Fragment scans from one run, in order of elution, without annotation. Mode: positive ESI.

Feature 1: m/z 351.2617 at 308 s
349.199	999
333.242	516
334.244	207
165.125	126
180.115	101
317.103	95
323.251	82
249.183	76
151.074	75
181.119	75
107.086	74
138.060	74
163.105	74
179.102	74
137.060	72
248.231	68
169.118	67
222.916	66
250.252	64
321.156	64
151.115	62
242.204	61
309.203	61
142.075	59
167.108	59
263.195	59
305.251	59
306.214	59
334.216	59
121.100	58
133.097	58
145.094	58
147.079	58
275.162	58
291.248	55
335.246	55

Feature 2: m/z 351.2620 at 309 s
349.197	999
333.241	603
275.178	97
263.166	95
179.139	94
323.254	92
305.250	89
347.265	89
334.243	87
249.185	85
180.113	84
291.188	81
203.110	77
267.084	72
109.100	69
135.077	68
306.050	68
314.877	67
214.077	66
261.258	66
349.135	66
293.883	62
107.082	61
272.944	61
285.058	61
331.199	61
222.973	58
95.046	57
129.073	57
149.060	57
314.930	57
257.159	56
310.068	56
193.118	55
300.201	55
346.238	55

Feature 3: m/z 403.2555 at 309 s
401.226	999
332.025	868
172.102	825
374.221	796
209.093	767
395.222	767
372.191	753
207.006	724
360.214	724
235.098	709
362.695	709
199.026	695
253.185	695
268.876	695
291.210	695
400.207	695
151.816	680
205.078	680
285.176	680
265.201	666
185.015	651
207.175	651
231.133	637
236.097	637
294.149	637
401.275	637
281.194	622
361.239	622
401.159	622
263.123	608
357.199	608
133.102	579
263.095	579
305.042	579
333.118	579
360.164	564

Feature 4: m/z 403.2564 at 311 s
401.225	999
391.174	370
293.146	345
289.000	335
157.039	330
357.656	330
171.117	309
205.081	309
159.068	279
291.186	279
347.194	279
291.112	274
361.239	269
309.220	264
359.050	254
185.056	249
392.867	249
163.143	243
181.017	243
256.101	243
218.893	238
281.096	238
123.115	233
124.042	233
219.058	233
233.152	233
262.154	233
283.156	233
301.167	233
352.335	233
384.201	233
145.099	223
153.049	218
119.078	213
383.175	213
148.996	208

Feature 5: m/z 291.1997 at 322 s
289.178	999
289.133	551
159.111	530
249.141	483
236.106	428
266.135	428
156.100	415
227.011	415
179.062	401
177.049	394
273.212	381
274.133	381
232.102	374
194.057	360
167.010	353
214.918	333
107.049	313
155.966	306
274.189	306
234.046	299
158.114	292
160.990	285
251.153	285
160.132	272
245.171	272
267.933	272
289.081	272
210.962	258
250.185	258
252.122	258
136.057	251
235.061	251
216.119	245
220.929	245

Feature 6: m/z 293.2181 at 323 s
291.191	999
273.215	167
160.132	130
197.136	130
242.117	116
257.201	116
209.110	114
151.103	109
155.085	109
203.136	109
200.997	107
279.224	107
109.060	105
259.200	101
233.040	99
278.178	99
291.157	97
177.128	95
201.124	95
158.981	93
164.116	93
193.074	93
195.143	93
241.124	93
261.213	93
247.166	91
205.189	89
277.177	89
277.219	89
138.061	87
158.961	87
195.173	87
284.188	85
190.134	83
273.935	83
193.162	80

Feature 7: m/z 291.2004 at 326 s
273.191	999
289.176	999
289.044	741
91.053	718
242.228	718
274.214	707
139.118	696
260.133	696
245.186	673
151.047	651
192.074	651
259.212	629
277.965	629
169.069	617
249.192	595
286.158	595
112.986	584
191.140	584
261.940	584
160.132	572
248.131	572
191.096	528
201.128	528
219.220	505
275.193	505
169.025	494
289.102	494
175.113	483
205.078	471
237.144	471
249.148	471
283.129	460
134.100	449
167.064	449
217.188	449
256.123	427

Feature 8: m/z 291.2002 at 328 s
289.271	999
119.085	566
270.108	566
289.120	550
258.054	516
279.098	508
223.020	491
251.128	491
182.124	458
242.067	441
142.004	425
152.005	425
276.170	416
289.175	408
185.134	375
227.030	375
272.169	366
129.066	341
252.967	341
275.198	341
193.154	333
219.172	333
273.224	333
199.150	316
160.132	300
284.121	291

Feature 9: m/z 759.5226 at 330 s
391.244	999
373.234	432
392.245	326
374.238	154
395.281	96
364.209	49
432.270	48
305.178	47
323.118	43
387.222	35
295.177	35
373.190	35
390.150	35
223.100	34
377.203	33
399.204	33
411.207	33
321.252	32
347.239	31
393.248	31
708.449	31
363.208	30
712.444	30
759.516	30
687.099	30
333.176	29
350.141	28
402.216	28
414.232	28
313.166	28
341.168	28
351.256	28
385.208	28
621.377	28
658.398	28
97.039	27

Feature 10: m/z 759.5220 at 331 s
391.245	999
373.234	597
392.246	290
374.237	131
393.250	70
375.241	41
305.172	23
657.393	21

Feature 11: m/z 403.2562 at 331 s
351.260	999
401.227	866
352.253	718
333.244	687
392.733	492
128.985	476
165.117	468
369.232	460
269.068	453
312.192	445
149.055	429
331.221	429
278.145	414
279.155	414
287.075	414
105.071	406
222.191	406
374.244	406
177.051	398
338.153	398
246.110	382
332.217	382
281.220	375
331.177	375
385.263	375
390.217	375
400.307	375
99.042	359
159.114	359
181.129	359
318.174	359
295.037	351
299.143	351
307.166	351
387.234	351
163.113	343

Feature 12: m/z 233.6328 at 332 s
222.118	999
213.113	591
204.108	298
178.067	129
195.100	123
137.054	102
194.126	92
216.180	91
187.076	87
97.959	79
199.091	79
183.087	75
194.098	74
96.052	70
190.112	70
200.067	70
203.056	70
167.069	69
175.021	68
119.022	66
226.928	65
186.091	64
222.153	64
231.122	64
190.085	63
130.024	62
210.018	60
181.108	59
110.972	58
121.039	58
208.124	57
214.113	57

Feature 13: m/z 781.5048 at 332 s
413.226	999
414.230	410
327.155	262
395.214	238
415.239	163
391.241	129
379.193	128
421.259	120
417.260	118
725.445	113
351.247	112
396.219	112
105.071	103
387.263	102
447.247	95
137.055	94
403.239	94
650.805	94
150.075	92
163.077	92
507.228	91
401.234	87
277.030	84
725.664	84
415.302	82
424.203	81
149.096	79
341.161	79
377.207	79
615.250	79
395.281	78
396.283	78
410.235	78
659.108	78
249.110	76
406.266	76

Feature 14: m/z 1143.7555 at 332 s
775.464	999
407.209	918
776.467	669
425.221	485
413.225	305
777.478	221
409.219	203
426.221	182
779.470	175
411.217	157
671.386	145
389.199	138
603.319	134
408.215	132
757.442	132
446.166	115
689.400	115
757.496	109
421.159	108
690.381	108
441.152	104
605.323	102
377.157	97
551.304	94
391.208	92
448.232	92
339.923	88
725.433	88
323.153	86
339.146	85
366.069	85
599.129	85
449.240	83
195.101	81
261.155	81
373.228	81

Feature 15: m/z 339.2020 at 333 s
337.233	999
137.062	813
316.157	778
167.104	743
307.155	720
276.166	662
295.201	650
296.084	650
131.081	615
175.150	615
125.097	604
319.251	592
237.175	581
233.042	557
250.022	557
277.179	557
303.215	557
238.181	546
109.099	534
214.157	534
323.196	534
234.153	522
258.991	522
310.674	522
227.933	500
285.081	500
327.921	500
333.179	488
181.118	476
301.228	476
121.094	465
301.253	465
308.905	465
337.173	465
220.134	453
185.091	441

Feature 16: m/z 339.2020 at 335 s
337.236	999
323.197	904
273.915	797
277.178	785
128.048	702
156.987	702
293.071	702
182.078	678
135.079	666
265.046	666
298.954	666
283.204	654
277.892	630
313.170	606
183.130	595
290.121	595
292.904	595
202.039	583
227.158	583
234.145	583
239.181	571
249.015	571
245.108	559
137.055	547
156.003	547
229.043	547
261.151	547
283.119	547
141.070	535
119.080	523
147.119	523
205.083	523
207.140	523
270.254	523
334.230	523
181.000	500

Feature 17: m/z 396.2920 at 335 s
214.947	999
247.100	999
391.381	984
231.105	952
299.157	905
144.086	890
326.395	890
207.046	859
207.915	859
299.198	843
393.253	843
293.067	827
142.074	812
265.181	796
293.231	796
339.160	796
173.130	780
208.047	780
357.144	780
375.253	780
193.065	765
322.158	734
361.267	734
151.110	718
266.183	718
339.978	718
301.208	702
355.157	702
359.246	702
361.172	687
145.087	671
237.141	671
319.202	671
149.025	640
165.127	640
223.088	640

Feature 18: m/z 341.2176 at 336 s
339.192	999
323.195	206
147.083	59
254.142	56
159.114	55
337.860	55
257.948	54
324.197	54
332.900	54
230.165	53
265.106	52
302.225	52
277.220	51
236.979	50
137.055	48
263.164	48
190.151	46
149.026	44
277.175	44
131.084	43
193.121	43
264.190	43
295.037	43
301.213	43
150.087	42
184.031	42
229.176	42
278.191	42
233.128	41
273.135	41
338.076	39
264.164	38
149.135	36
307.144	36
339.292	35
330.934	33

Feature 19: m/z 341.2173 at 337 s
339.194	999
323.196	565
324.198	116
301.220	111
280.107	108
147.096	106
231.108	104
259.177	104
158.109	103
146.100	101
183.138	101
184.027	96
223.142	94
325.213	91
338.930	89
174.797	87
289.142	87
255.197	86
260.120	84
321.245	84
171.096	82
338.175	82
213.116	80
303.112	80
140.117	79
153.065	79
161.129	77
163.075	75
229.104	75
251.055	75
277.223	75
224.175	74
278.178	74
157.121	72
136.971	70
142.075	68

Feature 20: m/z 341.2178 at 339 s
323.197	999
339.192	501
301.212	119
172.110	106
131.081	105
121.083	69
324.197	68
225.150	64
283.213	64
339.264	64
224.905	63
125.037	62
128.062	60
139.122	59
272.885	59
308.209	58
325.166	57
325.203	57
175.144	56
279.165	56
285.085	54
299.188	54
227.168	52
265.210	52
121.099	51
138.066	51
142.087	51
150.121	51
160.122	51
236.177	51
217.106	50
188.141	49
249.189	49
212.909	48
293.777	48
117.069	47

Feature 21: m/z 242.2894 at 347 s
213.122	999
113.062	891
156.046	891
222.120	823
196.097	810
219.116	769
221.074	769
232.126	769
177.117	756
130.070	743
193.104	743
162.974	729
178.070	729
134.107	716
176.118	716
195.070	716
202.105	702
166.961	675
181.051	661
214.116	648
234.122	648
116.965	634
169.014	634
199.023	634
204.098	608
209.009	594
222.156	594
223.046	594
165.998	581
178.017	567
227.161	567
239.088	567
156.085	526
220.944	526
216.089	513
150.133	500

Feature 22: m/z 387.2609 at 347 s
373.232	999
333.248	467
385.232	427
251.124	374
157.096	362
314.908	362
147.057	350
180.107	339
190.917	333
351.162	327
335.115	310
246.150	298
267.093	292
203.167	286
133.099	280
210.055	280
317.169	280
177.064	274
207.029	274
233.085	274
324.029	274
363.172	274
168.040	269
343.964	269
351.297	269
305.177	257
227.071	251
320.257	251
343.174	251
149.038	245
341.260	240
223.103	234
229.040	228
299.164	228
369.247	228
353.269	222

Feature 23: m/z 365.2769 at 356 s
137.057	999
363.252	915
343.939	704
160.952	694
363.205	684
218.119	663
358.138	663
167.105	631
194.129	620
165.025	599
320.222	599
199.108	578
335.123	578
149.091	568
345.244	557
237.838	547
133.099	536
247.091	536
102.100	526
220.170	515
143.073	505
333.234	505
347.253	505
129.125	484
237.157	484
277.836	484
151.035	473
163.072	473
187.100	463
107.047	452
297.985	452
249.179	442
261.188	442
338.197	431
351.260	431
171.112	421

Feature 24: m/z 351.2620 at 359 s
333.242	999
335.253	423
334.252	197
137.059	194
149.135	170
216.110	170
135.077	158
147.086	158
167.144	158
163.082	155
273.290	155
121.066	152
199.113	149
312.150	149
285.176	143
294.098	143
332.217	143
209.122	134
215.146	134
316.238	134
235.171	131
312.983	131
226.143	128
259.793	128
317.246	128
173.127	125
306.249	125
123.080	122
275.198	122
291.139	122
203.141	119
307.162	116
336.264	116
185.159	113
264.928	113
323.249	113

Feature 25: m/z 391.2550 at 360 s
373.232	999
389.223	226
223.059	155
374.237	123
214.108	101
131.095	98
223.135	89
196.069	77
155.033	75
197.113	75
388.077	75
289.149	71
311.025	71
211.069	68
245.027	68
253.103	68
301.226	68
340.176	68
249.107	67
278.314	63
293.170	63
377.267	63
149.014	61
363.192	61
293.064	60
331.159	60
135.109	57
205.078	57
310.180	57
220.932	56
149.094	53
375.245	53
388.257	53
389.266	53
210.030	52
262.146	52

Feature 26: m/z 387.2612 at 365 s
373.233	999
385.240	137
187.089	70
290.074	70
347.058	70
331.047	63
348.253	63
146.108	62
373.137	61
248.960	59
305.115	59
334.853	57
183.176	56
344.224	56
337.682	55
363.200	55
202.088	54
318.245	54
366.835	53
356.705	52
107.082	51
309.238	51
343.242	51
147.079	49
149.101	49
259.062	49
249.111	48
371.133	48
201.090	47
293.147	47
325.167	47
327.173	47
333.238	47
345.096	47
221.095	46
245.096	45

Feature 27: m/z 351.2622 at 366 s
333.242	999
334.246	185
305.247	69
235.168	39
145.101	36
349.234	36
167.111	32
181.121	29
151.075	27
221.155	27
121.064	26
194.132	26
278.218	25
291.228	25
199.152	24
292.230	24
149.082	22
315.236	22
306.245	21
205.135	20
307.250	20

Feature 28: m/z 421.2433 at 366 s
321.139	999
146.982	890
419.273	831
419.237	630
346.321	529
252.129	521
271.100	495
313.202	495
205.070	470
324.170	470
362.010	470
181.162	437
395.207	420
406.159	411
337.207	395
120.965	386
203.051	386
221.054	386
311.198	378
404.356	378
381.149	369
171.062	353
263.170	353
308.909	353
338.820	344
419.186	344
221.110	336
347.221	319
384.385	311
331.258	302
343.231	302
416.094	302
308.874	294
319.130	294
328.179	260

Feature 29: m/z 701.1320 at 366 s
424.096	999
264.032	845
665.136	754
667.130	589
666.140	388
425.096	345
380.111	273
426.092	264
668.125	175
226.953	168
265.028	163
366.050	149
622.158	146
395.144	136
358.158	134
421.235	132
296.842	129
350.254	129
430.141	129
615.355	129
133.097	127
265.107	127
517.234	125
587.259	125
171.128	122
692.427	122
417.191	120
594.211	120
149.101	117
277.137	117
409.189	117
449.254	115
617.707	115
265.034	113
333.227	113
131.091	110

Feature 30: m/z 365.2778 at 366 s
347.256	999
348.258	421
147.121	148
159.117	148
258.013	148
346.284	146
163.072	143
186.146	141
208.151	134
257.048	132
286.330	132
151.075	130
197.019	125
161.061	123
352.156	123
171.109	121
363.247	121
205.155	118
118.071	114
149.135	114
335.225	114
195.143	112
349.204	109
363.208	109
196.103	107
249.185	107
299.192	107
151.111	105
90.045	102
169.028	102
55.031	100
129.071	100
263.166	100
342.899	100
292.136	98
349.231	98

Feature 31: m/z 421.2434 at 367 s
321.142	999
419.275	947
221.052	324
419.221	299
146.979	275
238.762	233
285.106	209
390.162	209
295.154	205
155.127	195
193.091	195
309.172	195
231.908	191
365.281	191
183.214	184
236.097	184
282.183	184
342.159	184
119.089	181
322.148	181
238.132	177
349.293	177
263.166	174
418.298	174
223.095	171
391.195	171
123.042	167
376.176	167
375.212	164
160.125	160
291.071	160
331.232	160
348.899	160
384.147	160
391.248	160
267.149	157

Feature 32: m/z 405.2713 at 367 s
387.249	999
388.254	267
403.242	89
389.256	73
169.105	59
219.214	57
282.929	55
375.169	55
357.160	53
165.064	52
373.310	52
173.133	51
260.194	50
249.154	49
344.050	49
170.103	47
287.085	47
403.188	47
261.126	46
309.697	46
181.095	45
318.249	45
221.131	42
345.240	42
363.230	42
242.046	40
318.213	40
341.242	40
388.179	40
167.113	38
270.226	38
239.095	37
289.166	37
362.214	37
224.130	36
264.964	36

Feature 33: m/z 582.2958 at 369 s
236.127	999
522.276	958
409.176	684
309.127	670
579.356	520
265.136	500
237.119	492
168.134	465
579.749	445
214.140	431
324.159	397
479.268	383
509.490	383
508.027	376
208.130	369
414.232	369
580.482	369
109.100	363
408.194	363
236.100	356
564.746	356
105.073	349
561.983	349
484.831	342
511.168	342
412.237	335
438.156	335
572.825	335
295.109	328
376.173	328
407.222	321
430.247	321
437.294	321
348.182	315
372.172	315
186.089	308

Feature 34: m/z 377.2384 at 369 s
375.211	999
375.246	856
143.074	464
187.103	421
233.046	393
369.148	393
265.146	385
352.189	385
181.017	378
123.113	350
285.223	350
329.184	350
202.889	342
338.149	342
132.061	328
151.108	328
212.146	328
245.199	321
252.957	321
135.079	314
349.237	314
359.186	307
190.090	292
360.300	292
148.116	285
351.111	285
174.103	278
239.175	278
339.190	278
269.101	271
202.005	264
247.157	257
287.132	257
375.174	228

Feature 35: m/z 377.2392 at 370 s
375.249	999
337.696	543
375.222	527
163.994	503
262.040	456
122.068	441
169.045	433
247.138	433
358.892	433
322.938	425
338.007	425
357.152	425
151.076	417
183.098	417
357.231	417
139.115	393
233.110	393
341.207	393
189.022	385
168.916	378
180.100	378
91.057	370
117.071	362
319.172	354
362.339	354
197.105	346
235.116	346
246.116	346
329.257	346
148.987	338
261.155	338
181.194	323
361.203	323
175.150	315
222.185	315
252.179	315

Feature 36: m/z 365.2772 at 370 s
347.258	999
348.255	439
349.282	351
265.226	297
105.032	292
152.083	288
151.074	283
189.041	283
283.146	273
196.061	258
305.855	253
333.243	253
195.137	249
206.111	249
150.063	239
253.087	239
108.085	224
161.139	224
263.198	224
286.303	224
306.249	224
225.123	219
252.103	214
319.229	214
349.248	214
107.072	210
301.219	210
325.055	210
363.216	210
203.031	205
221.154	205
315.184	205
305.240	200
91.047	195
199.153	195
345.246	195

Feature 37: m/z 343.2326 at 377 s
341.267	999
325.213	860
341.209	522
326.215	329
327.210	134
147.079	132
299.206	132
149.130	125
203.156	125
323.193	123
106.979	121
337.155	119
283.106	117
305.198	117
297.099	114
214.912	112
240.238	110
300.191	110
179.139	108
286.078	105
163.146	101
269.141	101
298.944	96
147.113	92
240.133	92
267.204	92
270.871	90
327.238	90
225.040	87
295.133	87
297.157	87
313.167	87
323.167	87
272.113	83
167.103	81
231.090	81

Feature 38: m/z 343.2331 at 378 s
341.266	999
325.215	947
341.201	512
326.216	244
157.104	121
161.053	115
203.139	115
248.141	110
183.114	105
272.882	103
257.981	101
179.105	97
316.182	97
230.247	96
132.086	94
208.107	92
232.111	90
341.166	90
159.114	88
203.068	88
225.162	88
281.190	88
285.227	88
308.259	88
232.026	87
299.195	85
231.123	83
267.152	79
304.232	78
226.820	76
137.851	74
201.096	74
197.136	72
267.208	72
340.794	72
157.179	70

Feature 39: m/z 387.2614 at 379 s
385.230	999
385.163	732
157.124	720
238.821	720
289.207	685
369.250	627
254.194	581
201.073	569
337.689	558
375.177	558
339.153	546
355.195	546
63.080	534
289.176	534
321.164	534
327.194	523
277.094	511
319.187	511
293.869	500
305.125	476
349.133	465
199.024	453
326.198	453
147.120	430
165.125	430
344.231	430
370.082	430
179.067	407
291.109	407
345.199	407
373.229	383

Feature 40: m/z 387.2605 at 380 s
385.236	999
201.068	596
385.163	364
199.096	279
183.146	274
133.118	253
258.070	249
352.264	244
385.300	244
245.108	236
151.015	232
157.094	223
197.085	219
331.224	219
151.074	214
261.122	214
367.151	214
179.137	210
252.150	206
223.064	201
255.114	197
266.018	197
366.202	197
368.158	197
253.176	193
351.282	193
362.032	193
337.915	184
131.082	180
185.099	180
195.095	180
217.115	180
385.696	180
305.166	176
321.156	176
333.226	176

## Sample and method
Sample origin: Cyanobacteria
MS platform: maXis
Preparation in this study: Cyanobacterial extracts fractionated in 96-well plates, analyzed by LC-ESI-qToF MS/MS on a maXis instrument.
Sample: method: LC-ESI-qToF MS/MS, maXis
Project: Cyanobacteria
Repository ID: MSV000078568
